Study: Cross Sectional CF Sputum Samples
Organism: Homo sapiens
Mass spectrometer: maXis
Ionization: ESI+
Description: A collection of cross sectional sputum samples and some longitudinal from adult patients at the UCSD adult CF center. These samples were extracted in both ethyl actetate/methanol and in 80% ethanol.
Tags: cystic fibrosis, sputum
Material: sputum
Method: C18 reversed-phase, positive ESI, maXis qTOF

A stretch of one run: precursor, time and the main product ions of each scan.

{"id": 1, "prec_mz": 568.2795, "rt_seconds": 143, "ms2": [[110.0376, 36], [110.0585, 15], [127.0568, 100], [128.0617, 23], [129.0726, 25], [155.0542, 50], [183.1277, 15], [244.1091, 20], [252.1177, 15], [253.1124, 15], [262.1620, 19], [267.0944, 29], [267.1208, 18], [291.1277, 16], [294.1556, 19], [328.1660, 14], [331.1468, 19], [341.1697, 24], [360.1513, 16], [411.2012, 16], [449.7384, 16], [469.7772, 15], [491.2428, 28], [508.2466, 29], [522.5638, 17], [565.2683, 16], [566.3147, 18], [568.2870, 42]]}

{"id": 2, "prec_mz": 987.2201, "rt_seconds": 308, "ms2": [[101.9844, 5], [104.0735, 8], [136.0481, 5], [139.9417, 5], [341.1300, 4], [358.1592, 100], [359.1639, 11], [366.1255, 4], [375.1578, 5], [386.2121, 4], [386.2746, 5], [405.2085, 5], [435.3003, 5], [448.2219, 4], [471.2461, 5], [494.3223, 6], [516.3027, 7], [517.2875, 4], [574.2580, 13], [574.3662, 5], [576.2642, 7], [577.7921, 6], [584.3107, 6], [630.3168, 5], [680.2436, 6], [853.0690, 5], [903.2249, 5], [922.0200, 5]]}

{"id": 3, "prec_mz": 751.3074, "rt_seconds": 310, "ms2": [[184.0507, 6], [335.2111, 4], [337.0947, 15], [338.0921, 6], [338.2915, 3], [339.2864, 3], [437.1857, 100], [438.1871, 25], [439.1968, 5]]}

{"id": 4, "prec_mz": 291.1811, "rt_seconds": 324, "ms2": [[91.0194, 5], [105.0351, 6], [115.0217, 11], [117.0373, 6], [121.0333, 5], [131.0626, 6], [132.0058, 6], [154.9209, 7], [161.0723, 8], [163.0506, 6], [167.8828, 5], [175.0605, 7], [191.0846, 9], [193.1071, 6], [203.0843, 19], [203.1163, 6], [204.0912, 10], [217.1003, 7], [217.1416, 5], [218.1232, 5], [218.1410, 9], [219.1174, 20], [219.8506, 6], [233.1351, 77], [234.1387, 20], [249.0827, 6], [249.1673, 100], [250.1691, 18]]}

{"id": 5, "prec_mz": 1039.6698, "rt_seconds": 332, "ms2": [[184.0524, 14], [229.0872, 12], [244.1128, 12], [279.2474, 11], [334.1023, 11], [364.2498, 12], [417.6559, 12], [419.2786, 12], [438.2885, 100], [439.2937, 22], [440.2935, 19], [442.3003, 11], [482.3467, 18], [496.3349, 15], [498.2545, 12], [504.3344, 12], [518.3171, 73], [519.3201, 32], [521.3192, 13], [522.3466, 15], [522.4818, 12], [523.3546, 12], [544.3311, 45], [545.3347, 31], [546.3334, 20], [556.5424, 12], [725.5466, 11], [1039.6761, 13]]}

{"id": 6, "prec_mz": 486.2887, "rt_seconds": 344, "ms2": [[77.8763, 14], [89.0251, 14], [90.0432, 16], [98.9498, 27], [104.0714, 35], [105.0760, 14], [110.9866, 11], [117.9275, 12], [129.0753, 14], [136.9028, 13], [140.0452, 13], [154.9833, 24], [155.9857, 13], [160.0521, 11], [172.9285, 12], [172.9964, 14], [176.9675, 33], [177.9663, 20], [184.0489, 13], [257.2363, 17], [313.2592, 80], [314.2653, 23], [345.2773, 28], [426.2313, 14], [427.2456, 13], [443.2433, 100], [444.2483, 16], [445.2517, 29]]}

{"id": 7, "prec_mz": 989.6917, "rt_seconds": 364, "ms2": [[184.0503, 4], [466.3210, 21], [467.3243, 6], [506.3554, 4], [524.3656, 100], [525.3690, 23], [526.3710, 5]]}

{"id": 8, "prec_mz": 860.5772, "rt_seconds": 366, "ms2": [[146.9511, 5], [184.0506, 29], [198.0293, 5], [283.0039, 5], [295.3062, 5], [303.0979, 5], [303.1983, 5], [312.3117, 6], [313.3189, 6], [315.8839, 5], [339.2790, 5], [423.2683, 5], [436.4756, 5], [448.3163, 13], [449.3110, 5], [466.3231, 100], [467.3306, 25], [467.4236, 5], [468.3302, 9], [473.2870, 6], [510.4136, 6], [530.3522, 7], [532.3720, 10], [533.3746, 6], [535.3015, 5], [561.3585, 5], [603.5255, 10], [604.5505, 5]]}

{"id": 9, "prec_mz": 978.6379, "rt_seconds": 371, "ms2": [[140.0407, 11], [171.9548, 10], [184.0500, 30], [190.0914, 10], [265.2569, 10], [299.2064, 10], [341.2938, 18], [406.3623, 10], [445.2570, 10], [466.3201, 100], [467.3223, 40], [468.3328, 14], [492.3664, 11], [499.3106, 10], [510.3882, 11], [510.4429, 10], [536.2953, 10], [536.4255, 10], [546.2344, 10], [558.3810, 17], [612.3011, 13], [630.6035, 13], [631.6142, 30], [632.6276, 21], [725.5518, 13], [792.5755, 12], [955.7230, 13], [956.7226, 10]]}

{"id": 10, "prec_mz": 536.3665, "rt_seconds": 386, "ms2": [[81.0317, 13], [97.0334, 19], [98.0724, 16], [98.9448, 15], [104.0735, 16], [111.0852, 15], [115.0112, 13], [149.1003, 14], [154.9853, 20], [172.9971, 32], [181.1742, 13], [184.0501, 37], [199.0091, 13], [216.0422, 23], [227.1865, 14], [251.1110, 13], [252.2843, 15], [285.1386, 13], [305.2995, 13], [341.2883, 28], [364.3395, 28], [364.3854, 15], [365.3407, 20], [367.3018, 15], [395.3421, 100], [396.3462, 38], [457.3563, 19], [534.5930, 19]]}

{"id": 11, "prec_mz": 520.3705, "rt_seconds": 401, "ms2": [[95.0507, 8], [98.9487, 8], [109.0707, 8], [111.0139, 8], [124.9698, 8], [142.0003, 8], [154.9845, 14], [155.9882, 8], [167.9836, 9], [186.0477, 11], [188.1226, 9], [210.1007, 9], [233.0584, 9], [250.2265, 8], [251.2401, 9], [270.3013, 14], [284.2798, 8], [299.0490, 11], [347.9126, 9], [348.3502, 100], [349.3490, 35], [363.7974, 8], [366.3119, 12], [366.3648, 27], [446.3310, 13], [447.3390, 13], [509.5535, 10], [520.3724, 15]]}

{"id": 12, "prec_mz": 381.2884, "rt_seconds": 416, "ms2": [[81.0333, 29], [85.0623, 17], [96.0487, 16], [98.9489, 14], [109.0678, 100], [110.8633, 20], [131.0552, 23], [141.0190, 16], [147.0609, 15], [158.1589, 14], [163.1207, 22], [167.0086, 21], [182.0936, 25], [186.2081, 22], [187.2051, 20], [201.0509, 18], [238.1151, 24], [242.2655, 14], [305.3521, 14], [308.0294, 16], [321.2954, 19], [334.3538, 21], [335.1649, 14], [358.4223, 16], [363.1916, 17], [374.0618, 17], [379.1582, 13], [379.1969, 24]]}

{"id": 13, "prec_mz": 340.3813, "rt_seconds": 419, "ms2": [[95.0165, 6], [98.9488, 4], [103.0253, 5], [113.0133, 8], [115.0965, 7], [118.9035, 5], [121.0291, 6], [124.9721, 5], [145.0350, 5], [161.0776, 4], [168.0841, 7], [192.0810, 6], [208.9640, 6], [209.1681, 4], [211.0759, 7], [217.1355, 3], [225.2399, 4], [227.0757, 6], [236.2196, 3], [240.1007, 4], [257.2600, 4], [268.0142, 3], [296.1363, 8], [323.2578, 7], [323.3365, 4], [327.1764, 4], [338.3325, 3], [340.3800, 100]]}

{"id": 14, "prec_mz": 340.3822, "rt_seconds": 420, "ms2": [[86.0556, 6], [155.0065, 8], [166.0258, 4], [175.0371, 9], [175.0845, 5], [183.1762, 6], [184.0545, 9], [197.0675, 6], [200.1074, 7], [238.1066, 11], [256.2503, 7], [260.0643, 6], [276.7417, 6], [279.1912, 4], [282.1254, 6], [296.1364, 4], [296.2801, 3], [296.3109, 8], [318.7416, 7], [320.3301, 11], [326.1956, 8], [337.6842, 3], [338.3335, 14], [338.3640, 9], [340.3822, 100]]}

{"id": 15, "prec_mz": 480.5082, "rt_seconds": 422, "ms2": [[88.0373, 5], [97.0629, 4], [102.0588, 10], [109.0679, 7], [111.0434, 8], [114.0580, 5], [136.0228, 5], [201.0847, 5], [202.0698, 5], [228.2172, 9], [229.0786, 5], [239.1132, 6], [256.2455, 16], [256.2828, 5], [270.2629, 5], [283.1819, 5], [338.3388, 5], [355.0616, 5], [362.2185, 5], [369.3780, 5], [376.4224, 5], [393.1903, 4], [453.7080, 6], [464.3173, 4], [464.5016, 7], [478.4669, 5], [478.5817, 5], [480.5079, 100]]}

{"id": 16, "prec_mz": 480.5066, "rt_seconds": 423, "ms2": [[84.9909, 6], [97.0257, 6], [102.0609, 6], [112.9691, 5], [116.0695, 6], [123.1055, 6], [133.0684, 9], [151.0517, 6], [154.9845, 7], [155.1231, 6], [195.0772, 7], [227.9337, 5], [228.2159, 10], [229.2517, 5], [256.2441, 8], [256.2857, 5], [264.2525, 5], [270.3103, 6], [287.2817, 6], [341.2990, 5], [361.7271, 7], [399.9323, 6], [400.3777, 6], [464.5209, 6], [465.5135, 5], [477.0838, 5], [478.6613, 5], [480.5056, 100]]}

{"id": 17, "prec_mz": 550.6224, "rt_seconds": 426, "ms2": [[93.0304, 8], [109.0678, 7], [121.0686, 7], [127.0817, 9], [148.9597, 8], [188.0765, 8], [221.0940, 7], [237.0027, 9], [238.1181, 7], [255.2385, 7], [264.2511, 7], [266.2728, 8], [270.2621, 20], [270.2965, 10], [270.3205, 9], [286.1671, 15], [292.1916, 7], [296.2379, 7], [298.2993, 7], [309.2640, 9], [309.3007, 10], [311.2757, 12], [377.2123, 11], [378.3997, 7], [533.4681, 8], [539.4631, 7], [548.6002, 9], [550.6249, 100]]}

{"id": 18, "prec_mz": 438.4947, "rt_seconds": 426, "ms2": [[89.0215, 8], [98.9469, 13], [105.0354, 12], [123.0656, 6], [133.0550, 7], [154.9818, 15], [165.1381, 6], [177.0924, 5], [180.9657, 7], [207.1861, 7], [214.2357, 6], [215.2357, 9], [223.0494, 5], [225.0671, 7], [242.2592, 8], [245.2545, 9], [256.2823, 9], [281.2614, 6], [298.2890, 8], [318.1600, 9], [318.9300, 5], [324.2419, 8], [339.3560, 10], [344.4066, 6], [377.1594, 6], [387.1077, 6], [436.2470, 6], [438.4942, 100]]}

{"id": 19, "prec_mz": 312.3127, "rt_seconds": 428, "ms2": [[79.0125, 14], [88.0365, 25], [102.0527, 10], [105.0006, 9], [124.0557, 9], [172.0564, 8], [175.0344, 8], [176.0407, 12], [183.0766, 13], [186.0369, 11], [186.0830, 5], [187.0851, 9], [200.0594, 8], [213.0940, 10], [217.0505, 6], [227.1086, 7], [230.1289, 13], [243.0052, 6], [253.0965, 20], [256.2484, 9], [257.2568, 7], [268.0793, 8], [270.2614, 9], [278.3081, 10], [292.2456, 7], [294.0803, 7], [297.0744, 9], [312.3119, 100]]}

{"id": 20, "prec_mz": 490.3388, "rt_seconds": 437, "ms2": [[66.0050, 4], [93.0342, 5], [101.0287, 4], [217.8540, 5], [229.0895, 5], [242.9000, 5], [249.0528, 13], [249.8619, 4], [251.0670, 4], [264.2424, 4], [270.2713, 5], [270.3040, 8], [292.9428, 5], [301.2938, 5], [305.1157, 39], [306.1159, 8], [309.1046, 4], [361.1814, 100], [361.2426, 5], [361.2477, 6], [362.1856, 32], [363.1930, 7], [417.2471, 33], [418.2506, 13], [461.4256, 4], [469.5189, 5], [473.3069, 15], [487.4864, 5]]}

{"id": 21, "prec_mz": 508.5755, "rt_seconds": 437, "ms2": [[84.9926, 4], [86.0685, 4], [95.0512, 4], [102.9305, 4], [111.0852, 4], [132.0997, 4], [149.1052, 4], [178.1071, 3], [196.0417, 3], [236.2135, 3], [237.2291, 4], [252.2508, 3], [254.2682, 5], [256.2486, 4], [256.2858, 3], [257.2825, 4], [264.2540, 4], [270.2987, 4], [271.3083, 6], [285.3234, 3], [413.3246, 4], [449.4451, 3], [487.1924, 4], [492.5378, 3], [505.4247, 4], [506.3100, 4], [506.4890, 3], [508.5764, 100]]}

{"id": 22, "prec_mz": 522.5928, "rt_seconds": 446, "ms2": [[86.0594, 1], [105.0742, 1], [124.9723, 1], [184.0480, 1], [184.0709, 1], [196.0336, 1], [217.8660, 1], [243.2754, 1], [250.2301, 1], [264.2582, 1], [265.1938, 1], [268.2831, 1], [269.2888, 1], [270.2675, 2], [270.2996, 5], [337.2172, 1], [355.8526, 1], [384.7686, 1], [454.1275, 1], [482.2735, 1], [496.6904, 1], [503.7910, 1], [519.0488, 1], [519.4882, 1], [520.5724, 2], [520.6150, 1], [520.6533, 1], [522.5921, 100]]}

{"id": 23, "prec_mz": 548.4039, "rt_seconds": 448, "ms2": [[98.9481, 11], [124.9701, 11], [133.0592, 10], [137.1010, 10], [144.0457, 11], [154.9833, 17], [181.1746, 10], [236.2222, 10], [249.8404, 12], [258.8606, 13], [278.2685, 12], [296.2841, 11], [298.3648, 10], [307.2520, 11], [333.3478, 11], [338.3317, 10], [351.9185, 10], [375.7788, 10], [376.3840, 100], [377.3899, 64], [377.4532, 11], [394.3948, 58], [395.3960, 17], [432.3697, 10], [459.9544, 10], [474.3619, 14], [530.3888, 13], [548.4026, 30]]}

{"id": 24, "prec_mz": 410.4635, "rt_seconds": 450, "ms2": [[98.9489, 6], [121.8555, 5], [123.0834, 6], [151.8371, 4], [154.9794, 6], [157.9990, 6], [165.0641, 5], [167.0292, 4], [184.0466, 7], [184.1788, 3], [186.2406, 2], [187.1986, 6], [191.1071, 5], [200.0936, 5], [202.9724, 5], [214.2539, 4], [231.1083, 5], [242.0953, 3], [242.2697, 7], [251.0862, 5], [260.0774, 4], [263.1161, 6], [304.9007, 5], [310.3296, 4], [360.2916, 3], [368.3777, 3], [408.4572, 3], [410.4610, 100]]}

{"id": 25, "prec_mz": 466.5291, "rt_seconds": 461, "ms2": [[48.9569, 10], [64.0896, 11], [112.9753, 11], [124.9028, 13], [155.0164, 12], [176.8939, 8], [184.0491, 14], [219.9984, 8], [225.0699, 10], [242.2961, 9], [254.2651, 11], [271.9735, 8], [273.2471, 10], [275.2159, 9], [291.1117, 11], [292.2899, 9], [293.2866, 8], [295.1280, 14], [315.9544, 8], [321.1062, 12], [337.1547, 9], [341.0572, 9], [341.3069, 14], [384.8383, 10], [388.0389, 10], [406.2458, 11], [447.2100, 8], [466.5260, 100]]}
